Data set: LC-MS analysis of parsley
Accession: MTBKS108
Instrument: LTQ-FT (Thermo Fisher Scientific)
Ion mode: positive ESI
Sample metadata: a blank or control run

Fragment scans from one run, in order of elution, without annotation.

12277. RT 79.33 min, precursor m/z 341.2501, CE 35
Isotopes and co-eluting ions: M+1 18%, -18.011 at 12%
323.3121:100%
247.2921:5%

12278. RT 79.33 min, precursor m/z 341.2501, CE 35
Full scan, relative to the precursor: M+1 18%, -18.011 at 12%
325.3166:100%
314.3714:5%

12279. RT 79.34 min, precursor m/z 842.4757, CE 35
824.7813:100%
823.8358:31%
819.0983:27%
816.7933:12%
814.8172:20%
806.2430:9%
770.8320:12%
721.4717:23%
699.3576:10%
670.7434:8%
533.4796:9%
489.3275:81%
476.9069:16%
472.4175:50%
445.2794:33%
441.1049:9%
401.3594:12%
341.3511:9%

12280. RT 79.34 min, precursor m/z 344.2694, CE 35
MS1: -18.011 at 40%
326.3031:98%
325.2854:100%

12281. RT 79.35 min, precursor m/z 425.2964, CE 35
416.0292:15%
407.3781:100%
403.9298:8%
397.3348:11%
396.4635:5%
395.4605:12%
384.0298:8%
383.2493:7%
381.1833:7%
379.4227:21%
378.6504:5%
367.2042:16%
365.4099:17%
339.7765:5%
267.2987:5%
239.1642:6%
205.0346:5%
181.0239:5%

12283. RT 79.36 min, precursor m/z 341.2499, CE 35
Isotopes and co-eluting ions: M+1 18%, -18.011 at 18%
323.2454:100%

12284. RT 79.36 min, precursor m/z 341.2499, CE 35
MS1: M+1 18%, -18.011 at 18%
325.3148:100%
307.3198:4%

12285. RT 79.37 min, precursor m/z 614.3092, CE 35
597.7457:15%
597.1338:45%
596.2242:100%
595.4330:73%
585.8138:26%
581.7434:10%
578.3281:18%
577.4172:10%
574.9495:13%
574.2401:16%
571.9069:10%
568.0323:31%
552.1794:17%
525.6161:22%
521.3658:11%
508.9771:22%
384.7176:12%
366.4387:16%

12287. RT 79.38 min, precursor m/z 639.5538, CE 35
631.2823:7%
622.2661:44%
621.5275:100%
620.8906:36%
611.5695:11%
595.6628:11%
583.8447:16%
553.5336:15%
531.6899:8%
526.6395:9%
406.6938:33%
389.3618:36%
387.3652:7%
371.4078:14%
353.2435:7%
337.0172:8%
313.1930:6%
215.1052:6%

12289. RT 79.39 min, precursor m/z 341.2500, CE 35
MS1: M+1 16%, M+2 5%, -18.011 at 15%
325.3264:100%

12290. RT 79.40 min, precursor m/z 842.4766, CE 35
825.1451:71%
824.3829:100%
813.5112:37%
806.5455:22%
796.9833:28%
791.4968:45%
782.5443:24%
748.8001:21%
712.2277:31%
621.0524:24%
600.3560:23%
577.5251:47%
562.7640:47%
560.6984:21%
497.9715:23%
489.3964:59%
483.4653:29%
445.5203:25%

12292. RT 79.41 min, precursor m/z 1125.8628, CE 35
1120.4163:21%
1107.9910:67%
1089.9071:100%
1077.2272:20%
996.3136:36%
976.7966:39%
922.3872:57%
875.8732:22%
872.7963:17%
802.4153:26%
712.6460:55%
535.3755:42%
319.2845:17%

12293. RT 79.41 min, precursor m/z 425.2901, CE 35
407.3994:100%
397.4196:6%
390.1827:5%
389.2888:12%
387.3838:9%
383.9959:8%
381.9095:6%
379.1424:20%
367.4048:15%
365.3568:35%
363.3954:5%
337.2610:6%
325.2700:8%
295.1304:7%
267.3362:10%
257.1912:5%
253.0926:5%
205.2039:6%

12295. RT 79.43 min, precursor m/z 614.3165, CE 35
605.8745:31%
605.2208:16%
597.2492:24%
596.3521:100%
595.4824:89%
591.1313:14%
587.3945:14%
574.6325:16%
567.3818:13%
561.3010:16%
520.9094:19%
499.6713:14%
495.4807:12%
483.2307:12%
464.4001:12%
404.1815:16%
397.4149:23%
393.4290:14%

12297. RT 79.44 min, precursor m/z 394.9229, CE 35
385.6633:11%
377.3017:100%
376.3780:25%
348.2611:5%
335.3304:4%
297.3600:7%
295.2621:4%
223.2562:5%
187.1317:7%
185.1147:6%

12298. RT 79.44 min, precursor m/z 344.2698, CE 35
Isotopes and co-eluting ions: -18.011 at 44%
326.3103:100%
325.3005:100%

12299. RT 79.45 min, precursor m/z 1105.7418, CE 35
1075.1603:19%
1069.4760:87%
1067.6661:89%
1059.0316:21%
975.5468:26%
971.9180:29%
960.9775:40%
936.7076:17%
933.5073:16%
856.3531:45%
798.1885:29%
779.9326:100%
697.6513:52%
684.1708:15%
679.4976:100%
621.4066:33%
569.2181:59%
563.8875:30%

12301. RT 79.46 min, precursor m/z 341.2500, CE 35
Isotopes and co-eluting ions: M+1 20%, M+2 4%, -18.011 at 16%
324.3531:84%
323.3027:100%
248.2459:4%
247.2609:6%
217.1171:4%
135.0063:4%
121.0182:6%

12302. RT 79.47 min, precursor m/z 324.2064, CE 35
268.1531:100%

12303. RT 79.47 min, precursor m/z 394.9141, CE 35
377.3834:100%
376.2675:17%
349.3786:7%
348.3508:8%
297.2088:4%
269.2823:5%

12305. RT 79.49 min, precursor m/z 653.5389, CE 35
645.3264:4%
635.7032:100%
634.6468:22%
623.3228:5%
612.1783:6%
499.5635:4%
265.3272:4%

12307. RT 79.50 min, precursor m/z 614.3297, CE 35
596.4210:100%
595.4460:47%
590.6901:15%
587.1217:9%
578.2538:17%
573.0225:13%
567.8088:32%
563.8387:15%
544.3475:9%
516.3175:9%
481.2507:13%
463.3101:9%
411.3010:17%
410.3604:10%
395.2900:10%
367.3907:13%
347.4294:10%
223.2760:11%

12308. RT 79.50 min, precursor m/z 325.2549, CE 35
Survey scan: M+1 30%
307.2961:60%
269.2557:100%
268.1694:34%
247.2688:20%
213.0954:5%
211.1660:5%
185.0997:4%
171.0009:4%
169.0959:4%
157.0164:5%
155.0239:5%
151.1170:4%
143.0549:5%
134.9887:5%
129.1013:4%
123.0062:6%
109.0815:7%
95.0668:4%

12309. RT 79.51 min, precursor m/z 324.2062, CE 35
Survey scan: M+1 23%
268.1721:100%

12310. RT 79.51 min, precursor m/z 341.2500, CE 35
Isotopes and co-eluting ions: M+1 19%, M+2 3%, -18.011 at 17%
324.2938:83%
323.2556:100%
247.2878:5%
135.0590:5%

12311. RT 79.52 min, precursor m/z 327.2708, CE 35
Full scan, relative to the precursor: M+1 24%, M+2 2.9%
310.3299:100%
309.2297:30%
268.0934:4%
250.2235:6%
249.2095:5%
228.1884:5%
227.1944:4%
213.0997:5%
128.8519:6%

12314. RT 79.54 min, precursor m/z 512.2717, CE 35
503.1149:16%
495.3827:26%
494.3550:100%
493.6879:92%
483.7443:23%
482.6812:15%
479.8882:29%
477.3519:14%
476.3572:45%
451.3506:21%
449.3839:25%
446.2609:18%
428.8708:17%
424.3769:13%
409.2565:30%
396.2438:15%
351.3941:22%
160.1401:15%

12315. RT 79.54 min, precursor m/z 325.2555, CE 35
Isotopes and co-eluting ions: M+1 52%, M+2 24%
307.2925:67%
269.1797:100%
268.2646:39%
211.1755:5%
197.0724:4%
183.1115:6%
170.8347:7%
157.0136:6%
142.9926:4%
123.0291:5%
109.0849:5%
95.0443:8%

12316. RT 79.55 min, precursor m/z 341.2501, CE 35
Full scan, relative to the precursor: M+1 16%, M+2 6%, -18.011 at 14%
324.2947:81%
323.3153:100%
247.2551:6%
134.9799:5%
121.0981:4%

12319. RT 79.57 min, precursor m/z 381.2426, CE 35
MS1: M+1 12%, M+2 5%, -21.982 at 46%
363.2561:100%

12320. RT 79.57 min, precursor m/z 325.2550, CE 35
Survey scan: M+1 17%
307.3239:62%
289.2651:5%
269.1934:100%
268.1486:40%
247.3084:24%
211.1472:5%
197.1400:5%
183.0521:5%
171.0733:7%
157.0856:4%
155.0782:6%
143.0669:5%
123.1123:5%
109.1440:6%
95.0220:6%

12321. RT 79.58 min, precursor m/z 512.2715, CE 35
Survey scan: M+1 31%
495.4948:32%
494.5289:51%
493.7245:100%
488.9576:49%
484.3632:13%
476.1279:51%
470.0862:22%
467.4482:13%
465.8029:29%
453.3207:19%
397.4025:20%
396.3693:14%
387.1276:21%
382.2457:15%
355.9959:15%
291.7179:19%
215.9985:15%
175.0205:13%

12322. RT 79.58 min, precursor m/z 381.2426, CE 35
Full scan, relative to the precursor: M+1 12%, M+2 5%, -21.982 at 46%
365.2837:100%
364.1872:9%
354.9554:5%
341.7483:5%
337.2454:5%

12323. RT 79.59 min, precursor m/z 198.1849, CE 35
180.2310:17%
156.9980:19%
128.1442:28%
125.0854:24%
121.0876:42%
113.9940:28%
110.9768:36%
107.0106:64%
100.0917:38%
96.9516:100%
95.0424:52%
93.0383:47%
85.9676:17%
83.0079:82%
81.0377:51%
79.0354:18%
72.0737:17%
69.0100:42%

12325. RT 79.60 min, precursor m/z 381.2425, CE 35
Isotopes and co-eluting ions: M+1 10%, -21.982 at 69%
363.2713:100%

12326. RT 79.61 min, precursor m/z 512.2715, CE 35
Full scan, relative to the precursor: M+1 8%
502.7984:22%
497.9859:20%
494.4877:100%
493.5365:96%
484.8366:24%
471.2739:18%
470.3650:10%
469.2425:19%
466.7099:26%
449.3052:23%
438.4118:30%
425.2927:11%
418.4120:11%
412.7772:11%
404.0370:14%
382.6580:14%
293.0831:13%
265.1943:14%

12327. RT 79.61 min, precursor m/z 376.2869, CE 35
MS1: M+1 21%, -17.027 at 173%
367.3420:32%
358.4371:100%
357.2058:19%
355.7197:10%
341.3735:18%
335.0644:21%
332.2074:25%
329.8771:10%
327.3438:20%
321.1175:13%
318.2103:11%
309.1504:9%
272.1393:8%
262.1514:10%
252.1489:7%
209.1546:7%
147.0771:7%
134.9894:7%

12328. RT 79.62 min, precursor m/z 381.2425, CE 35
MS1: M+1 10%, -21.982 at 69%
365.2535:100%
325.1643:4%

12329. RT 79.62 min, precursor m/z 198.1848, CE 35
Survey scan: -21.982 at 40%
181.1921:21%
157.0618:27%
156.0750:21%
128.0792:32%
125.0363:18%
121.0089:47%
113.9779:39%
111.0839:47%
107.0364:54%
100.0181:44%
97.0470:91%
95.0768:49%
92.9936:54%
86.0089:19%
82.9290:100%
80.9646:52%
72.0012:20%
69.0349:52%

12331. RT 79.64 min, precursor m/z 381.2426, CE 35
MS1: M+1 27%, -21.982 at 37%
371.4535:4%
363.2633:100%

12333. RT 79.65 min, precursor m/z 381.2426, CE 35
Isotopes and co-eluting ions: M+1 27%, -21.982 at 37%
365.3531:100%
354.3117:4%
341.9203:8%
325.2404:4%

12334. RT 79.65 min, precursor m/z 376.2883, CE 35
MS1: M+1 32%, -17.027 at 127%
367.3185:18%
364.3388:26%
360.7813:9%
358.9861:35%
358.1685:100%
345.1750:9%
341.2941:55%
335.3900:10%
334.7779:11%
333.9562:9%
332.6805:12%
330.1056:15%
317.2257:13%
274.9140:5%
237.0659:7%
210.0820:5%
196.0411:4%
164.0974:5%

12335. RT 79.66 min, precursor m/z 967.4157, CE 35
950.7065:22%
949.4468:100%
948.3696:23%
931.0854:21%
929.4345:15%
927.4606:14%
879.7210:21%
874.6982:11%
841.3162:29%
836.9053:24%
813.1905:20%
751.5204:31%
715.0571:14%
704.7896:23%
668.9736:12%
655.5421:19%
625.4014:19%
341.2492:14%

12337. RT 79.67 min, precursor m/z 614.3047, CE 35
605.5782:20%
604.6192:15%
597.4224:26%
596.6177:100%
595.4631:99%
590.4587:15%
581.8271:13%
578.3477:21%
570.3533:18%
568.8265:26%
567.8079:28%
533.9216:22%
517.8790:22%
471.5303:19%
441.0954:17%
317.2778:21%
307.7981:32%
303.8232:19%

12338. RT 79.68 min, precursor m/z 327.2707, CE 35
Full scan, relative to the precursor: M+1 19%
310.3033:100%
300.3302:5%
250.2673:6%
214.1880:5%
213.1220:5%
128.9461:6%

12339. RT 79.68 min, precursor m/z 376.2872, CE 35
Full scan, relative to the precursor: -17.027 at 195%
366.9359:30%
359.2805:45%
358.4196:100%
357.4217:64%
353.8456:14%
346.8313:18%
341.3679:64%
339.9258:11%
335.0205:35%
312.6938:13%
302.2544:11%
299.9755:11%
293.0760:11%
272.0731:13%
271.0850:13%
253.2699:24%
245.9779:13%
151.1578:11%

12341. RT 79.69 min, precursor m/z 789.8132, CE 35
781.6454:32%
780.4713:19%
772.2158:79%
771.5192:100%
770.1962:33%
756.3422:24%
755.0164:18%
753.8936:14%
729.2454:22%
633.5516:17%
614.7549:12%
606.0673:14%
571.6307:21%
487.2498:24%
463.2582:11%
459.2910:22%
410.9556:12%
329.4053:20%

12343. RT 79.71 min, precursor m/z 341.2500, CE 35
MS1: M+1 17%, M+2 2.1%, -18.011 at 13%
323.2381:100%
247.2391:5%

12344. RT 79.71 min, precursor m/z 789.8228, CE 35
772.3244:100%
771.5240:69%
757.7798:12%
754.2402:11%
753.1586:57%
735.1855:15%
730.3836:26%
728.6205:28%
721.7625:19%
715.4819:24%
701.8162:15%
691.3881:11%
661.6245:15%
606.4833:16%
597.4190:14%
567.7768:18%
481.5812:23%
460.3174:9%

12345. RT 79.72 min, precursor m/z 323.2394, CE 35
305.3561:100%
287.3501:21%
267.2544:15%
265.1491:13%
263.1264:13%
247.2880:36%
209.1322:12%
185.2071:14%
183.1711:20%
171.0809:15%
169.1098:18%
149.1180:18%
143.0551:11%
135.1503:15%
123.1013:11%
121.0588:13%
109.0294:12%
107.0841:12%

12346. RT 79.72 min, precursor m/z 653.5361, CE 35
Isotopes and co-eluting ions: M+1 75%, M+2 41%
645.1786:5%
635.6492:100%
634.4912:11%
630.3021:5%
323.2813:4%

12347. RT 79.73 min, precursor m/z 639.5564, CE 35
629.9278:17%
622.5073:15%
621.5400:100%
620.7631:22%
611.6754:9%
609.2121:10%
595.2074:7%
593.0046:8%
579.3361:12%
494.4042:7%
406.8773:18%
389.2708:29%
387.3913:7%
372.6788:7%
371.2141:24%
369.3879:8%
312.9911:22%
219.2019:11%

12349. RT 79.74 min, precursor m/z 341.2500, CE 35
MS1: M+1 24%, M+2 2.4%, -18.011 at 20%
323.2821:100%
247.3015:6%
135.0975:4%

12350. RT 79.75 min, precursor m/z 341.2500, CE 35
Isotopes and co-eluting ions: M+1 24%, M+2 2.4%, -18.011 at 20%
325.2786:100%
314.3774:4%

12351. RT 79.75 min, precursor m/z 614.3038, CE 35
597.3708:26%
596.4438:100%
595.5162:71%
588.6318:27%
585.2619:12%
582.5375:12%
578.5063:15%
577.4464:15%
570.3579:29%
567.9333:41%
555.6143:17%
533.3315:12%
523.7767:11%
521.2832:17%
520.1536:11%
483.2339:15%
443.4555:13%
283.3370:28%

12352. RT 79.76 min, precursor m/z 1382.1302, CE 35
1355.2910:19%
1345.3369:30%
1340.7264:47%
1292.6714:75%
1263.9707:46%
1129.0061:79%
1125.0580:52%
1098.7616:100%
1089.1158:59%
905.3745:23%
839.9274:36%
509.8095:9%

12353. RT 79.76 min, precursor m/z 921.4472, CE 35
911.5948:36%
904.0222:24%
903.0176:100%
885.0195:9%
877.0692:12%
875.8001:9%
857.5862:21%
790.6441:11%
790.0407:62%
765.5486:23%
749.7937:11%
708.4095:16%
702.9393:12%
692.3011:15%
677.6879:13%
567.4156:17%
552.6871:28%
421.6658:14%

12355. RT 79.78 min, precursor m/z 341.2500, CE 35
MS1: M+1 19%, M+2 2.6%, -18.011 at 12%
323.2607:100%
247.1869:5%
135.0968:5%

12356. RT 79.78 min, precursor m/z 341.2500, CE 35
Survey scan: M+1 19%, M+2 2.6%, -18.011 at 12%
325.3202:100%

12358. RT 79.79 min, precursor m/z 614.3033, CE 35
604.8194:28%
597.3340:19%
596.3815:100%
595.4840:62%
590.5031:23%
578.1770:10%
571.9262:14%
568.8480:11%
567.8049:35%
555.4875:11%
524.9000:19%
521.3779:15%
509.5916:10%
396.4671:18%
361.1644:10%
351.4348:13%
314.1448:15%
267.2044:13%
